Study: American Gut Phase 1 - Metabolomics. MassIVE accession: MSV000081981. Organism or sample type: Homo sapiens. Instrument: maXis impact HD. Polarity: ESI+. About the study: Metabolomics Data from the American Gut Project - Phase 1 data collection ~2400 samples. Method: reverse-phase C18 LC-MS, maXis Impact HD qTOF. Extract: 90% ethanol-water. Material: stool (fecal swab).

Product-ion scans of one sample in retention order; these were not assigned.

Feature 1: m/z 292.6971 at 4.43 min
85.027:47 123.096:11 130.067:8 133.042:9 135.113:10 165.137:14 175.106:10 187.008:13 197.135:16 216.896:13 222.063:10 227.179:100 263.247:28 264.259:15

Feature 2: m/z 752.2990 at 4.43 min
86.063:18 89.061:28 297.122:94 299.136:27 339.139:18 436.750:17 523.236:25 569.242:20 583.252:27 584.251:31 741.274:17 745.307:100 746.311:51 750.305:26

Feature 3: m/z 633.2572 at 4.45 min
124.079:22 133.084:40 148.077:22 168.077:21 283.103:21 299.137:100 300.138:27 301.124:30 382.318:20 399.321:25 400.331:21 418.337:21 427.149:38 633.262:73

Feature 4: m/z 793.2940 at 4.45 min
209.084:12 241.100:11 241.134:12 255.113:37 269.129:11 283.110:22 299.138:43 300.141:25 301.123:17 475.169:37 476.183:16 477.170:15 778.748:11 793.297:100

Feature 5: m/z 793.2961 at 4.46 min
212.131:16 241.102:9 253.133:10 255.109:18 281.128:9 283.103:9 297.119:9 299.139:58 300.146:11 429.171:10 475.175:24 476.178:10 674.754:10 793.293:100

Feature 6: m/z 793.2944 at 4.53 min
226.114:17 240.085:12 241.132:19 255.113:37 281.121:14 283.108:28 285.114:16 297.122:18 299.136:91 301.115:24 315.125:13 475.174:15 476.174:16 793.291:100

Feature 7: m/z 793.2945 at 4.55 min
230.083:13 241.129:15 255.112:25 271.145:13 299.137:46 300.135:15 301.115:36 313.115:12 457.158:19 459.176:13 460.139:18 475.166:45 776.300:13 793.297:100

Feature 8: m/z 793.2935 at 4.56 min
177.111:13 217.095:12 225.093:17 255.114:33 281.128:12 283.106:26 299.136:77 300.145:20 302.121:15 457.168:12 475.172:47 603.181:19 791.305:12 793.303:100

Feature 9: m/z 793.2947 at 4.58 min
241.098:15 241.132:11 255.113:16 273.122:8 281.124:7 283.109:12 285.122:7 299.138:47 300.133:7 301.122:14 475.173:38 477.152:6 603.179:7 793.296:100

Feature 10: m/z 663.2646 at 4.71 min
175.148:16 188.072:24 205.097:21 217.090:15 297.121:36 301.122:17 315.096:27 315.135:21 341.109:19 529.203:20 583.259:44 584.263:26 629.239:20 663.270:100

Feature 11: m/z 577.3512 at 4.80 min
121.011:11 157.103:9 199.133:11 201.106:10 202.094:9 212.092:11 217.176:11 245.187:9 297.124:9 393.208:9 439.761:10 500.257:11 505.330:18 577.358:100

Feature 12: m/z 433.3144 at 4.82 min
107.084:7 159.113:11 173.132:11 175.142:10 185.134:9 201.158:19 215.177:12 239.182:11 304.183:8 321.258:15 322.267:8 339.268:25 414.300:100 415.304:36

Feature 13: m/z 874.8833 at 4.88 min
238.107:4 297.121:30 298.124:9 583.256:100 584.258:46 585.263:15 586.265:4

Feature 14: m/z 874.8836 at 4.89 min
297.122:30 298.122:9 299.141:3 583.255:100 584.258:37 585.263:9

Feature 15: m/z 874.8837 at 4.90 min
297.124:32 298.129:6 299.139:3 583.256:100 584.260:35 585.258:7

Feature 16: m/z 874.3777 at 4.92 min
112.065:6 209.106:3 279.108:4 297.122:33 298.123:6 299.139:5 538.242:3 583.256:100 584.256:35 585.257:13 586.285:3 605.215:4

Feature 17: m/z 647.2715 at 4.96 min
174.089:10 175.093:11 226.118:10 253.098:10 255.117:12 271.141:12 273.117:9 299.136:72 301.120:11 365.136:11 443.172:12 494.230:10 644.010:21 647.274:100

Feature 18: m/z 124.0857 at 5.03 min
96.006:4 124.084:100

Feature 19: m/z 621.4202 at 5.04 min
245.935:15 247.930:11 267.942:11 269.936:13 287.949:15 289.941:18 331.953:18 393.972:17 455.984:12 475.993:13 477.989:22 540.007:40 558.018:17 621.417:100

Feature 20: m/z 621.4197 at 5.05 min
227.926:5 245.935:7 269.939:5 309.950:6 331.954:7 393.972:8 413.974:5 415.971:5 455.989:9 475.993:8 477.990:14 540.005:24 558.014:8 621.419:100

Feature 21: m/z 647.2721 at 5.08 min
205.098:8 212.127:6 226.105:6 227.114:6 243.109:7 255.109:8 273.127:6 299.138:52 300.148:11 325.126:6 441.150:6 443.184:9 470.289:8 647.273:100

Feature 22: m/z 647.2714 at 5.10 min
224.093:5 253.102:5 255.112:13 271.143:9 285.125:4 299.137:51 300.142:16 313.151:4 323.157:4 327.135:7 413.164:6 443.175:7 515.231:5 647.274:100

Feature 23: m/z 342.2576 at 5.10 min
77.003:11 83.081:9 85.026:29 85.103:9 90.062:10 159.007:14 277.818:10 283.189:21 299.166:31 317.181:28 318.181:11 325.169:10 325.257:12 342.262:100

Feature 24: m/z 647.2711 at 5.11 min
213.133:7 226.117:7 227.115:7 243.118:6 254.138:7 255.113:10 271.116:8 286.124:8 299.141:49 300.138:9 301.115:7 315.138:6 327.133:11 647.271:100

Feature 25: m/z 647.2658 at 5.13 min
118.070:13 131.110:13 187.083:22 255.112:19 255.144:21 299.135:74 300.153:13 327.147:12 467.238:20 503.122:12 574.130:14 629.268:15 645.355:29 647.270:100

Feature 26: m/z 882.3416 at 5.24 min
412.261:6 497.146:4 557.162:17 558.178:9 559.170:4 572.228:4 583.249:5 588.297:4 614.175:8 615.175:5 616.179:100 617.181:49 618.174:8 745.282:4

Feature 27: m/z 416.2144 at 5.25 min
91.056:3 119.084:100 120.087:14 133.065:3 135.078:22 281.134:3 416.218:4

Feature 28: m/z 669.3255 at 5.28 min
89.060:9 117.097:6 124.080:10 164.095:6 232.153:6 329.878:6 335.148:7 357.148:100 358.147:22 377.148:14 437.200:7 514.811:9 574.556:6 613.888:6

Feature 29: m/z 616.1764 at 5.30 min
482.120:1 483.124:2 484.131:1 496.152:1 497.142:7 498.149:24 499.152:6 500.156:2 555.168:3 557.162:25 558.167:12 559.163:2 614.183:5 616.176:100

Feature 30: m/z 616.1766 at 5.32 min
227.924:1 483.125:2 484.131:1 496.158:1 497.143:6 498.150:21 499.153:7 555.167:2 557.163:31 558.167:12 559.170:2 572.145:1 614.181:9 616.176:100

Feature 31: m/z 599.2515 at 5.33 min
255.108:15 271.137:14 283.103:21 284.110:14 297.118:19 298.129:21 299.137:100 301.121:19 302.124:14 311.135:18 312.139:16 367.333:25 597.273:82 599.246:90

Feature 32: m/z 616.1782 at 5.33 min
199.147:1 482.117:1 483.125:2 484.126:1 496.151:1 497.145:7 498.148:24 499.153:8 555.169:3 557.164:30 558.166:9 559.170:2 614.182:9 616.177:100

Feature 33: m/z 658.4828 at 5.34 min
117.090:32 175.132:18 233.175:12 291.220:7 343.133:8 357.149:5 497.138:4 498.143:16 555.160:4 557.162:28 558.170:11 614.174:7 616.175:100 617.180:35

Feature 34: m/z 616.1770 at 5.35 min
257.189:1 483.132:2 496.154:2 497.143:8 498.149:18 499.152:5 500.154:2 555.166:2 556.159:1 557.165:33 558.167:11 559.168:3 614.185:6 616.177:100

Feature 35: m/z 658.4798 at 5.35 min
117.090:32 175.131:19 233.172:8 234.177:7 357.150:5 497.142:7 498.148:21 499.150:7 557.165:33 558.171:12 616.178:100 617.181:38 618.189:8 655.332:6

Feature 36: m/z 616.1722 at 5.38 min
483.128:3 484.130:2 496.157:2 497.139:4 498.150:29 499.152:9 527.145:2 542.146:2 556.169:2 557.164:38 558.167:12 559.168:3 614.181:5 616.177:100

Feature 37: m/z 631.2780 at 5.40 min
210.117:12 213.096:12 239.123:18 253.131:13 255.111:35 271.145:13 283.104:16 299.138:37 313.154:31 314.130:14 315.131:38 331.173:13 628.196:15 631.277:100

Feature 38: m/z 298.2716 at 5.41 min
81.065:11 107.082:8 109.097:5 110.070:5 131.105:6 182.110:7 184.996:9 188.068:7 205.184:5 279.229:8 280.263:100 281.263:32 283.173:7 298.272:10

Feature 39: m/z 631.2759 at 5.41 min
160.148:13 241.096:18 255.112:26 255.149:14 287.133:25 289.160:17 298.129:12 299.137:34 313.153:18 315.135:38 316.144:12 332.196:15 479.193:12 631.275:100

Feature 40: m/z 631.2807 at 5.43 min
95.089:19 133.085:14 157.098:15 255.108:19 271.166:27 301.123:16 315.128:16 317.143:15 333.144:18 375.252:14 405.173:17 555.307:14 629.270:22 631.277:100

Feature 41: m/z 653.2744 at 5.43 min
197.136:10 498.148:24 499.158:15 526.158:16 527.158:10 536.302:13 557.163:29 558.158:10 572.131:14 614.167:22 616.182:49 617.168:11 650.333:15 653.280:100

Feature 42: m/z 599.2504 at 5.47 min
225.099:5 226.109:4 227.118:5 239.117:5 240.124:4 241.094:9 255.110:17 283.106:10 284.112:4 299.137:57 300.141:11 301.117:16 313.115:4 599.249:100

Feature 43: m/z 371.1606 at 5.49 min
77.004:10 95.011:9 95.085:9 103.075:9 137.006:9 161.139:11 169.103:11 177.115:17 191.178:10 214.208:9 246.114:9 302.113:9 346.216:19 371.162:100

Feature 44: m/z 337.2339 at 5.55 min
117.069:6 156.089:7 165.120:8 179.142:9 180.172:10 219.180:8 220.203:8 232.993:8 241.074:6 273.011:7 279.193:14 281.265:8 333.960:8 337.232:100

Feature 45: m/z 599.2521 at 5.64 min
226.105:13 239.114:11 255.112:37 257.009:11 283.108:37 285.127:12 299.139:90 301.116:21 313.115:11 416.213:12 418.265:11 517.370:14 597.319:30 599.247:100

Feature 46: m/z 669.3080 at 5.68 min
133.085:17 145.103:15 147.117:16 171.120:14 287.206:16 427.247:23 547.287:20 548.302:23 549.265:29 607.313:17 608.313:23 609.304:13 667.338:100 669.314:88

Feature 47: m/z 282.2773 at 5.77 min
83.085:6 95.080:5 99.111:7 117.053:5 125.094:5 147.112:6 152.054:6 187.093:6 226.157:5 238.256:7 252.273:8 263.265:6 264.268:9 282.274:100

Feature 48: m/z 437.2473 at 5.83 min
79.053:40 89.058:35 112.085:33 158.091:72 175.120:100 177.164:48 217.199:31 283.173:35 311.110:30 319.188:35 377.232:43 379.292:31 435.267:32 435.335:48

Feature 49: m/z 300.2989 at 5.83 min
252.267:13 264.268:9 265.270:4 280.262:7 281.267:7 282.277:100 283.280:17

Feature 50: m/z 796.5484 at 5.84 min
230.148:2 233.175:3 282.275:2 371.154:3 390.304:2 391.230:2 406.931:2 792.578:4 793.481:4 793.580:6 793.988:2 794.501:2 794.998:2 796.548:100

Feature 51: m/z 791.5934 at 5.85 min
115.070:17 117.090:84 133.085:15 173.118:17 175.134:51 233.170:37 258.146:15 371.158:19 534.569:16 693.471:42 694.474:30 761.359:17 773.568:17 791.593:100

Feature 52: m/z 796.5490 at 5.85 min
133.083:3 177.086:2 177.110:2 281.139:2 282.282:2 300.295:3 735.361:2 789.420:2 792.601:4 792.959:2 793.813:2 793.982:4 794.466:4 796.549:100

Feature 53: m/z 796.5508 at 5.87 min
133.081:2 166.098:3 282.270:3 283.165:2 333.280:2 371.162:3 389.263:2 510.348:3 706.874:3 789.303:2 793.487:3 793.574:6 794.579:4 796.551:100

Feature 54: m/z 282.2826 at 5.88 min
81.068:37 85.027:33 97.099:30 135.115:31 166.123:34 177.107:46 184.203:25 193.088:36 212.203:31 252.261:100 254.271:25 263.170:29 265.253:35 280.264:30

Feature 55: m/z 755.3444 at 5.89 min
121.099:4 133.098:6 157.102:5 159.115:4 253.195:14 575.282:7 635.308:8 636.313:4 693.347:6 695.325:13 753.300:4 753.361:18 753.497:100 755.348:79

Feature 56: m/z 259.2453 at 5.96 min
85.100:5 95.086:6 195.933:4 195.964:6 212.238:20 230.246:100 230.819:5 231.247:28 232.259:4 240.232:61 241.233:19 259.244:44

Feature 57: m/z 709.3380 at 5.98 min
180.135:7 282.279:9 327.230:7 350.212:7 371.160:8 385.144:7 385.181:7 589.296:20 590.308:7 649.315:13 650.341:9 707.363:28 707.479:8 709.344:100

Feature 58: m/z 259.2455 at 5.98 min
176.972:4 212.235:14 230.247:100 231.256:11 232.971:3 240.227:33 241.228:11 259.244:24

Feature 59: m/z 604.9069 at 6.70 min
89.059:100 122.068:16 133.085:32 134.089:21 144.075:34 177.113:52 229.158:18 247.204:16 254.143:22 413.256:18 596.391:27 602.371:21 603.360:42 604.910:55

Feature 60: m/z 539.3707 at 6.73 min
89.058:54 133.084:87 144.076:34 155.102:29 166.088:25 177.110:57 199.126:50 210.113:26 221.135:36 232.130:44 439.255:34 530.356:100 530.857:56 539.373:55

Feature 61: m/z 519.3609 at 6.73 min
80.053:22 89.058:95 133.084:100 155.096:40 166.087:34 177.113:62 210.115:21 221.141:24 417.240:24 429.277:24 508.354:52 508.848:22 517.339:38 517.371:65

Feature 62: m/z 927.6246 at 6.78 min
133.083:3 177.112:3 625.393:1 685.397:2 745.417:2 805.434:2 865.462:4 866.468:2 923.495:2 923.670:9 924.500:1 924.675:4 925.479:20 927.625:100

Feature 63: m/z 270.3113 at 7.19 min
83.073:8 85.099:5 99.115:6 114.085:7 135.003:7 149.067:9 152.005:10 207.174:4 229.210:7 232.960:6 270.313:100

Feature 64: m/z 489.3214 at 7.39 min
89.060:8 133.085:9 144.074:5 166.088:3 188.100:3 232.126:3 276.153:4 373.711:4 478.330:8 478.833:5 479.329:3 487.326:6 487.821:5 489.322:100

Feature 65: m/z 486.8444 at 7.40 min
85.100:30 89.057:88 133.083:98 141.166:40 144.077:25 166.086:54 177.109:47 188.097:44 210.117:37 373.212:72 374.213:26 478.332:100 478.840:58 481.261:41

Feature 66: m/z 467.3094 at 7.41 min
89.058:11 117.090:2 133.083:9 146.062:2 146.101:2 159.089:3 166.088:2 177.111:8 188.070:12 188.100:2 205.095:12 351.205:5 456.318:3 467.309:100

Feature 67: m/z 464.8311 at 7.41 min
89.057:100 117.090:23 133.085:65 144.074:35 166.092:21 177.112:22 188.070:28 232.132:52 337.248:43 351.197:44 351.718:21 456.318:74 456.826:35 464.826:24

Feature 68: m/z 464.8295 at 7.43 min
89.058:34 115.077:31 133.082:57 146.059:52 165.091:42 166.096:35 177.116:100 188.071:69 188.103:38 221.148:32 249.200:32 351.202:47 422.328:38 456.320:51

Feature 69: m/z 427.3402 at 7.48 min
109.099:6 165.089:6 169.094:4 307.262:5 319.292:5 331.260:4 350.334:5 361.357:4 385.249:5 386.311:4 389.357:5 391.091:4 425.290:32 427.338:100

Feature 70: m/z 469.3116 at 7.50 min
93.070:3 133.062:3 133.084:3 155.100:5 163.103:4 177.109:4 189.075:3 209.163:3 466.317:5 466.532:4 467.159:3 467.313:6 467.531:8 469.316:100

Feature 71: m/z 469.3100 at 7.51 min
88.033:3 100.110:3 121.098:4 133.084:3 188.065:3 188.100:3 221.137:3 327.215:5 382.769:3 414.342:3 449.384:4 461.836:3 467.327:3 469.315:100

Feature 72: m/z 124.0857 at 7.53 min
84.044:2 124.085:100

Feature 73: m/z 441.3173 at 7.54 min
97.099:2 149.130:1 154.992:1 211.151:1 242.208:2 279.210:2 306.128:3 324.819:2 350.753:1 378.200:1 393.113:2 403.146:2 415.190:2 441.318:100

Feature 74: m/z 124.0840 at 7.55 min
123.059:5 123.088:15 124.086:100

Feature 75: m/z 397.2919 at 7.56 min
175.138:2 202.078:4 239.145:3 292.204:2 305.862:2 340.297:2 394.186:2 397.292:100

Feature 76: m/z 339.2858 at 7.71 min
75.046:6 81.065:3 83.086:4 170.152:4 174.106:3 254.245:6 266.876:6 283.281:3 299.150:4 303.297:3 321.312:5 324.327:6 337.171:7 339.286:100

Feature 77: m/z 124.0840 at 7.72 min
83.062:4 92.071:2 107.055:1 124.086:100

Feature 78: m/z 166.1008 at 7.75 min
124.066:7 124.086:100 125.072:11 148.081:8 149.086:12 150.064:12

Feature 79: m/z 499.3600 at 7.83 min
87.043:4 133.064:3 133.086:4 155.100:4 212.123:4 216.984:4 233.127:3 259.233:3 325.273:3 380.805:4 441.357:3 457.265:4 480.863:4 499.359:100

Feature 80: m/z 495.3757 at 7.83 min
85.101:65 89.060:100 149.130:46 168.037:56 186.115:80 261.256:50 265.163:48 270.218:70 373.304:56 423.346:54 436.368:56 478.420:78 479.402:85 493.344:50

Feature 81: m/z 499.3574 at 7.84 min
85.102:6 89.062:6 98.989:9 123.116:9 137.078:7 161.093:6 188.097:8 325.273:7 385.293:6 399.359:8 437.116:9 495.866:11 496.333:10 499.360:100

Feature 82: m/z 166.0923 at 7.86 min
83.059:12 107.086:4 124.086:89 125.075:5 142.962:4 166.094:100

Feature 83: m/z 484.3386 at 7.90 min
85.090:34 109.101:30 133.086:27 185.132:29 199.129:38 201.111:25 243.283:25 254.138:34 311.293:100 312.296:40 377.218:30 476.209:28 481.254:31 481.351:28

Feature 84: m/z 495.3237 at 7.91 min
80.054:7 87.044:7 89.058:9 98.984:9 109.099:7 133.086:7 162.907:7 186.075:7 267.277:8 311.291:34 312.305:15 334.073:7 334.758:7 495.322:100

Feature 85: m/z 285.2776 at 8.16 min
75.040:5 81.061:5 85.101:8 89.056:8 99.080:6 117.091:5 125.102:6 129.089:4 153.127:6 177.149:5 201.156:4 202.060:4 255.085:5 285.280:100

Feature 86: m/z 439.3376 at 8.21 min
98.983:7 99.113:7 121.096:7 135.117:6 193.123:7 245.228:8 351.223:7 377.364:7 400.132:9 422.346:10 422.412:6 437.224:12 437.366:7 439.337:100

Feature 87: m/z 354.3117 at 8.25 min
75.024:15 99.117:8 131.075:11 147.083:10 167.127:8 295.277:18 298.695:10 303.269:10 311.244:8 313.292:27 314.288:19 331.304:100 333.304:12 338.396:10

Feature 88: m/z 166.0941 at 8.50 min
83.057:4 84.041:9 85.036:3 97.077:7 103.051:5 110.084:6 123.127:6 124.085:80 125.069:11 125.085:7 148.083:8 149.072:4 166.097:100

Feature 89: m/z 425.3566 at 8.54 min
86.097:6 88.048:3 109.100:4 121.089:3 129.067:5 154.113:5 156.017:5 195.050:5 265.129:3 301.069:3 313.279:4 345.313:3 423.367:3 425.361:100

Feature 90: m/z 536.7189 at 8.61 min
81.030:27 115.073:24 117.089:74 175.136:26 186.125:56 215.146:19 227.014:16 233.171:34 244.165:16 273.182:18 282.278:100 299.307:27 349.254:13 390.248:14

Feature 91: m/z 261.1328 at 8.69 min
136.092:11 175.152:7 178.163:8 221.136:7 259.225:5 261.129:100
